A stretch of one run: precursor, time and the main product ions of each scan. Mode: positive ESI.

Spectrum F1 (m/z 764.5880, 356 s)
184.0730; 15
577.5144; 4
578.5190; 6
579.5228; 25
623.4990; 16
706.5349; 100

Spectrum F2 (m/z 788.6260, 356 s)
265.2522; 3
339.2888; 3
352.2834; 3
601.5958; 2
603.5305; 100
647.4998; 13
788.6166; 1

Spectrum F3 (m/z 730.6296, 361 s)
86.0982; 1
125.0004; 3
184.0746; 100
185.0772; 19
712.5793; 4
728.2467; 2

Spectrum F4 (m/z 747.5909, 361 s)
161.1354; 3
184.0733; 44
308.2940; 17
309.2964; 23
310.3011; 14
339.2896; 4
340.2898; 3
359.2569; 3
362.2437; 16
362.2771; 3
363.2456; 11
385.2735; 19
386.2755; 28
388.2715; 3
389.2556; 4
436.2715; 2
491.2472; 3
509.2811; 3
562.5148; 5
588.5150; 4
606.4999; 22
606.5614; 4
621.4644; 2
729.4876; 3
729.5120; 3
729.5587; 8
730.5498; 17
747.5933; 100

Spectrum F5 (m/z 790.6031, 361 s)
184.0740; 16
369.3511; 8
404.3856; 2
603.5311; 18
604.5350; 27
605.5374; 100
730.1997; 1
732.5477; 100

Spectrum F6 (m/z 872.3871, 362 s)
120.0874; 2
184.0737; 4
266.0110; 2
314.2731; 4
340.2885; 4
342.1397; 2
573.4773; 3
575.4987; 5
577.5131; 2
577.5320; 2
578.5218; 16
601.5053; 2
635.2231; 3
651.5307; 29
675.2260; 2
687.6138; 3
687.6456; 3
732.5452; 3
732.5672; 4
753.2884; 2
754.2891; 2
754.3185; 2
775.6057; 5
775.6271; 3
794.3758; 7
855.5564; 2
855.7441; 1
872.3764; 100

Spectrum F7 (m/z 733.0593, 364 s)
60.0838; 1
86.0982; 5
125.0005; 12
166.0626; 2
184.0733; 100
184.9624; 2
185.0734; 2
476.3128; 1
478.3294; 1
494.3228; 1
496.3386; 2
549.4838; 2
730.1997; 6

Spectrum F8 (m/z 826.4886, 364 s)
184.0766; 2
185.0757; 1
192.9551; 1
223.9738; 1
280.2591; 1
457.1996; 18
475.2081; 12
478.3261; 3
479.3254; 2
479.3484; 1
544.2431; 3
550.3345; 3
603.5278; 3
603.5554; 1
604.5320; 1
627.5262; 5
639.5125; 2
641.5406; 8
680.1361; 2
685.5206; 4
697.9136; 1
739.4514; 40
766.4990; 1
808.5723; 1
808.6428; 2
808.6547; 2
822.6237; 1
826.4890; 100

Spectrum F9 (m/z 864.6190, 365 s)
184.0733; 12
679.5617; 42
806.5647; 100

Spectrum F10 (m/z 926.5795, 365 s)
184.0733; 12
732.5488; 100
926.5785; 26

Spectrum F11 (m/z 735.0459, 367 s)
86.0974; 2
125.0000; 4
184.0734; 100
185.0763; 31
186.0775; 13
732.2072; 2

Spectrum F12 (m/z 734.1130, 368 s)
86.0977; 2
124.9999; 5
184.0733; 100
185.0763; 19
731.1949; 2

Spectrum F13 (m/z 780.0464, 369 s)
86.0961; 2
184.0712; 80
185.0721; 7
185.0809; 3
262.2587; 5
475.2105; 2
571.4744; 4
594.5377; 8
597.4821; 12
603.5228; 8
603.5357; 4
604.5319; 5
604.5562; 3
720.5353; 6
720.5770; 6
721.4670; 18
721.5505; 100
732.5372; 6
733.5651; 17
734.5490; 6
739.4532; 11
754.5390; 12
758.5685; 23
759.5526; 20
759.5790; 18
759.6006; 6
759.6285; 3
760.5714; 30

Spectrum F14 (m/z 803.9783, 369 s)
124.9982; 2
184.0727; 86
185.0760; 9
381.2282; 6
484.3694; 5
603.5291; 36
603.5518; 7
604.5366; 100
621.4874; 15
622.6138; 2
641.6287; 13
662.5198; 6
688.6418; 13
745.4655; 12
745.4794; 8
745.5242; 4
745.5623; 24
758.5576; 17
758.5764; 20
758.6019; 6
759.5740; 8
782.5665; 74
783.5633; 39
783.5971; 12
785.6682; 4
786.5308; 4
786.5889; 13

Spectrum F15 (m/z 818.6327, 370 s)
184.0727; 14
185.0763; 4
186.0783; 1
759.5701; 16
760.5719; 100
782.5613; 2
804.5455; 2
818.6212; 21

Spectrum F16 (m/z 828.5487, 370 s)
184.0720; 1
513.2355; 1
623.4986; 1
645.4846; 13
769.4731; 14
770.5592; 3
806.5559; 2
806.5848; 1
807.5548; 1
807.5811; 1
825.8915; 1
828.5453; 100

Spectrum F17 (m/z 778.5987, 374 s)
184.0732; 17
478.3257; 1
502.3249; 1
591.5299; 3
591.5436; 1
592.5346; 10
593.4987; 1
593.5386; 39
603.5382; 1
623.4903; 3
623.5140; 2
637.5168; 5
720.5493; 100
758.5639; 5

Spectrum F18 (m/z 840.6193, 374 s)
184.0734; 12
655.5515; 5
699.5303; 1
782.5655; 100
840.6160; 18

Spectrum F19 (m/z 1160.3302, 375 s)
184.0735; 14
597.4889; 10
623.5052; 10
624.5074; 9
720.5164; 6
720.5550; 15
721.4589; 6
721.4872; 7
722.4752; 4
754.5480; 7
758.5628; 93
759.5430; 10
759.5668; 28
760.5634; 6
764.5059; 17
765.5208; 14
766.5270; 4
780.5486; 96
781.5211; 7
781.5541; 19
782.5598; 34
782.5882; 5
783.5674; 9
784.5811; 9
804.5109; 4
804.5519; 31
808.5774; 19
1160.3164; 100

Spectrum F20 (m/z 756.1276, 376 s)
124.9983; 5
146.9846; 5
184.0727; 100
184.0950; 2
368.3699; 7
549.4879; 3
550.4799; 3
560.5143; 9
561.5347; 53
571.4686; 3
572.4682; 16
572.5008; 3
597.5006; 3
615.5374; 2
694.5334; 8
696.4380; 3
696.4635; 7
696.4763; 5
721.4763; 10
731.5984; 7
732.5464; 6
732.5583; 8
733.5533; 20
734.5665; 9
735.5571; 12
753.5732; 13
753.6047; 10
754.5911; 4

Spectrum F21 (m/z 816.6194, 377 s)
184.0740; 13
631.5554; 3
758.5671; 100
816.6179; 15

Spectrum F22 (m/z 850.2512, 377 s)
184.0745; 5
223.0644; 2
266.9998; 4
281.0479; 8
297.0824; 3
299.0598; 2
341.0173; 10
355.0688; 46
359.0206; 4
371.1006; 41
429.0876; 16
445.1172; 23
503.1006; 5
519.1334; 3
549.4862; 2
575.5057; 2
576.4880; 3
576.5093; 2
577.1272; 8
577.5152; 2
578.5182; 3
631.5712; 3
665.5635; 7
758.5630; 11
792.5941; 2
815.1788; 4
815.2156; 13
850.2455; 100

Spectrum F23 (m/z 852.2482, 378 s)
267.9973; 3
281.0509; 7
283.0452; 2
297.0779; 2
341.0168; 3
355.0705; 18
356.0740; 9
357.0647; 12
371.0970; 10
372.0956; 2
372.1089; 8
373.1018; 8
429.0999; 2
431.0890; 7
445.1218; 7
446.1271; 4
447.1174; 6
505.1037; 2
521.1373; 2
577.5151; 5
578.5140; 4
579.1269; 3
666.5502; 2
781.5410; 2
793.5335; 2
793.5887; 8
817.2101; 14
852.2461; 100

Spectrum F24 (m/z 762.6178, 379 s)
184.0734; 100
185.0767; 6
186.0793; 7
265.2508; 3
562.5292; 3
577.5152; 76
621.5427; 13
704.5558; 5
745.6083; 3
746.5708; 4
748.5683; 5
758.5858; 7
760.5714; 3

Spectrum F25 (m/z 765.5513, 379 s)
623.5014; 12
624.5040; 100

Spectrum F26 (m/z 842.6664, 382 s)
184.0732; 12
701.5394; 5
784.5826; 100

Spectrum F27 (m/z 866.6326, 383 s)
184.0728; 11
589.5472; 1
681.5740; 8
808.5818; 100
866.6335; 25

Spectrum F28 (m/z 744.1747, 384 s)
184.0719; 68
262.2528; 14
264.2712; 5
285.2483; 4
314.2790; 4
339.2852; 5
422.2631; 5
528.5210; 4
546.5203; 20
564.5330; 13
582.5506; 9
600.5150; 21
601.5159; 10
602.5109; 62
603.5303; 100
628.5248; 4
635.0484; 3
708.5718; 62
709.5894; 6
710.4825; 6
718.5735; 15
719.5822; 17
720.5735; 3
726.5862; 37
727.5730; 8
740.5499; 12
741.5486; 5
741.5792; 5

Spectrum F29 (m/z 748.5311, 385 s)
184.0729; 100
185.0760; 30
186.0768; 11
339.2863; 5
359.2565; 62
361.2719; 57
388.2589; 34
390.2747; 39
482.2632; 6
484.2757; 5
563.5355; 6
607.5040; 54
730.5141; 5
746.1595; 6

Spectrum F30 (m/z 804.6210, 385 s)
184.0729; 16
746.5656; 100
804.6124; 20

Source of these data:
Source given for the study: Mus musculus
Method: positive ion mode
Genotype: db/m control
Health: control
Material: Sciatic Nerve
Title: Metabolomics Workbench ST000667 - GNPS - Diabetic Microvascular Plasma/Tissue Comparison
